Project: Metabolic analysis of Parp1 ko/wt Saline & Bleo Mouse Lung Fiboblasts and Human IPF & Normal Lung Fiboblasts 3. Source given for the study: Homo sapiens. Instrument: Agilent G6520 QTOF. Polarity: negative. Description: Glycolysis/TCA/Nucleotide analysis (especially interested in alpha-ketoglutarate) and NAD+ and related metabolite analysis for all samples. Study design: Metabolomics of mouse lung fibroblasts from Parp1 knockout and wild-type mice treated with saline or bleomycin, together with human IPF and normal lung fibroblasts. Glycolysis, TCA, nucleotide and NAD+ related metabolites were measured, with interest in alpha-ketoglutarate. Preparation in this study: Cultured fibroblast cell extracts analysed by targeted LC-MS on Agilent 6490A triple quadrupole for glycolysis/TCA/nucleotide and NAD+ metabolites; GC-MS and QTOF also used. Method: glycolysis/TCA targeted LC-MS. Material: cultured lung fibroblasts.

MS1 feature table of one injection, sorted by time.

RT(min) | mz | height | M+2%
13.58 | 142.020 | 8.4e2 | -
13.58 | 130.085 | 7.6e2 | -
13.58 | 118.967 | 5.9e2 | -
13.60 | 339.029 | 6.3e2 | -
13.62 | 115.039 | 5.3e2 | -
13.63 | 325.017 | 9.0e2 | -
13.63 | 347.085 | 5.1e2 | -
13.65 | 223.024 | 6.1e2 | -
13.70 | 255.822 | 6.4e2 | -
13.72 | 271.152 | 5.1e2 | -
13.73 | 515.280 | 6.4e2 | -
13.73 | 235.182 | 6.3e2 | -
13.76 | 173.957 | 5.9e2 | -
13.78 | 661.372 | 5.0e2 | -
13.80 | 250.980 | 7.8e2 | -
13.80 | 223.019 | 6.2e2 | -
13.80 | 388.133 | 5.3e2 | -
13.81 | 325.019 | 1.0e3 | -
13.81 | 257.820 | 7.0e2 | -
13.81 | 529.288 | 5.1e2 | -
13.85 | 472.247 | 5.2e2 | -
13.86 | 262.059 | 4.9e2 | -
13.88 | 156.989 | 7.6e2 | -
13.88 | 116.072 | 4.9e2 | -
13.90 | 487.289 | 9.9e2 | -
13.90 | 728.994 | 5.9e2 | -
13.91 | 286.913 | 6.8e2 | -
13.91 | 269.250 | 5.7e2 | -
13.91 | 417.072 | 5.3e2 | -
13.93 | 423.090 | 6.8e2 | -
13.93 | 132.901 | 5.0e2 | -
13.95 | 258.922 | 7.8e2 | -
13.95 | 176.986 | 7.3e2 | -
13.95 | 693.969 | 5.0e2 | -
13.95 | 515.286 | 5.0e2 | -
13.95 | 209.066 | 4.9e2 | -
13.96 | 258.919 | 1.0e3 | -
13.96 | 316.062 | 8.5e2 | -
13.98 | 388.125 | 6.2e2 | -
14.00 | 339.029 | 6.2e2 | -
14.01 | 299.007 | 5.7e2 | -
14.01 | 635.352 | 5.0e2 | -
14.03 | 208.071 | 8.4e2 | -
14.08 | 250.981 | 6.9e2 | -
14.08 | 199.804 | 6.3e2 | -
14.10 | 193.052 | 9.6e2 | -
14.10 | 156.986 | 8.7e2 | -
14.10 | 423.095 | 5.1e2 | -
14.13 | 223.021 | 6.6e2 | -
14.13 | 158.080 | 5.1e2 | -
14.15 | 176.982 | 6.4e2 | -
14.15 | 388.128 | 6.3e2 | -
14.16 | 270.938 | 6.5e2 | -
14.16 | 115.040 | 5.8e2 | -
14.16 | 329.092 | 5.4e2 | -
14.16 | 709.933 | 5.1e2 | -
14.18 | 129.090 | 7.3e2 | -
14.18 | 137.891 | 5.0e2 | -
14.20 | 136.933 | 7.8e2 | -
14.20 | 276.050 | 7.1e2 | -
14.20 | 271.154 | 5.2e2 | -
14.21 | 347.087 | 6.4e2 | -
14.21 | 513.298 | 5.7e2 | -
14.21 | 259.022 | 5.4e2 | -
14.23 | 670.461 | 5.0e2 | -
14.23 | 423.088 | 5.0e2 | -
14.25 | 130.086 | 6.2e2 | -
14.28 | 121.030 | 8.7e2 | -
14.28 | 250.978 | 8.6e2 | -
14.30 | 669.457 | 1.0e3 | -
14.31 | 327.015 | 5.8e2 | -
14.31 | 978.983 | 5.0e2 | -
14.33 | 388.132 | 5.3e2 | -
14.34 | 316.064 | 7.3e2 | -
14.34 | 156.990 | 6.6e2 | -
14.34 | 517.276 | 4.9e2 | -
14.36 | 171.103 | 1.0e3 | -
14.36 | 187.096 | 5.6e2 | -
14.38 | 258.923 | 9.0e2 | -
14.38 | 250.040 | 6.6e2 | -
14.38 | 276.049 | 5.3e2 | -
14.43 | 252.978 | 4.9e2 | -
14.44 | 263.055 | 8.3e2 | -
14.46 | 299.000 | 7.5e2 | -
14.48 | 171.135 | 1.1e3 | -
14.48 | 171.101 | 9.9e2 | -
14.48 | 330.919 | 7.4e2 | -
14.48 | 253.218 | 6.3e2 | -
14.48 | 635.360 | 5.9e2 | -
14.49 | 281.248 | 9.5e2 | -
14.49 | 299.004 | 8.8e2 | -
14.49 | 258.919 | 7.5e2 | -
14.49 | 177.033 | 6.6e2 | -
14.49 | 269.245 | 6.5e2 | -
14.53 | 162.838 | 6.9e2 | -
14.53 | 655.437 | 6.4e2 | -
14.53 | 489.273 | 5.2e2 | -
14.54 | 1007.994 | 5.9e2 | -
14.56 | 1079.996 | 6.4e2 | -
14.58 | 208.069 | 6.9e2 | -
